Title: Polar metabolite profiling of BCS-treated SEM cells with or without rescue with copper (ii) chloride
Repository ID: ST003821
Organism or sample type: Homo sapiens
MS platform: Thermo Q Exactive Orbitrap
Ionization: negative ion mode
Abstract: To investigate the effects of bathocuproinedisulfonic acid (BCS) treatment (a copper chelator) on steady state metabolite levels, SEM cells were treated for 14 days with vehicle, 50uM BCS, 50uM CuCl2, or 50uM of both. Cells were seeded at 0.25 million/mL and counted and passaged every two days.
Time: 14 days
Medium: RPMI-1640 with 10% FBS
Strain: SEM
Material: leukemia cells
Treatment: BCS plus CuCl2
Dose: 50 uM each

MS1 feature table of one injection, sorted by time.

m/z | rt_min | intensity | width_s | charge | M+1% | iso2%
182.989 | 18.52 | 7.9e5 | 28 | - | - | -
789.409 | 18.52 | 7.7e5 | 23 | - | - | -
633.297 | 18.52 | 6.0e5 | 15 | 2 | 61 | -
402.884 | 18.52 | 4.7e5 | 20 | - | - | -
270.928 | 18.52 | 4.4e5 | 20 | - | - | -
246.898 | 18.52 | 3.5e5 | 3 | - | - | -
143.071 | 18.52 | 2.8e5 | 7 | - | - | -
878.716 | 18.52 | 2.6e5 | 15 | - | - | -
142.982 | 18.52 | 2.5e5 | 15 | - | - | -
103.413 | 18.52 | 2.5e5 | 6 | - | - | -
555.826 | 18.52 | 2.4e5 | 12 | - | - | -
567.831 | 18.52 | 2.1e5 | 13 | - | - | -
620.815 | 18.52 | 1.8e5 | 15 | - | - | -
335.398 | 18.52 | 1.7e5 | 8 | - | - | -
527.330 | 18.52 | 1.6e5 | 16 | - | - | -
595.819 | 18.52 | 1.6e5 | 6 | - | - | -
76.200 | 18.52 | 1.6e5 | 12 | - | - | -
240.950 | 18.52 | 1.6e5 | 9 | - | - | -
600.817 | 18.52 | 1.5e5 | 9 | - | - | -
83.726 | 18.52 | 1.5e5 | 6 | - | - | -
82.087 | 18.52 | 1.5e5 | 10 | - | - | -
574.821 | 18.52 | 1.3e5 | 19 | - | - | -
348.388 | 18.54 | 1.8e6 | 20 | - | - | -
652.791 | 18.54 | 1.7e6 | 19 | - | - | -
484.850 | 18.54 | 1.7e6 | 22 | - | - | -
336.901 | 18.54 | 1.5e6 | 22 | - | - | -
666.282 | 18.54 | 7.4e5 | 12 | 2 | 66 | -
654.790 | 18.54 | 5.7e5 | 19 | - | - | -
614.804 | 18.54 | 4.8e5 | 19 | - | - | -
478.857 | 18.54 | 2.1e5 | 25 | - | - | -
401.370 | 18.54 | 2.2e6 | 17 | 1 | 7 | -
270.942 | 18.54 | 2.2e6 | 23 | - | - | -
246.942 | 18.54 | 2.0e6 | 22 | - | - | -
844.728 | 18.54 | 1.9e6 | 19 | - | - | -
368.384 | 18.54 | 1.9e6 | 18 | 2 | 61 | -
376.907 | 18.54 | 1.5e6 | 22 | - | - | -
864.724 | 18.54 | 7.6e5 | 18 | - | - | -
134.973 | 18.54 | 6.2e5 | 26 | - | - | -
480.852 | 18.54 | 5.8e5 | 18 | - | - | -
825.231 | 18.54 | 5.7e5 | 20 | - | - | -
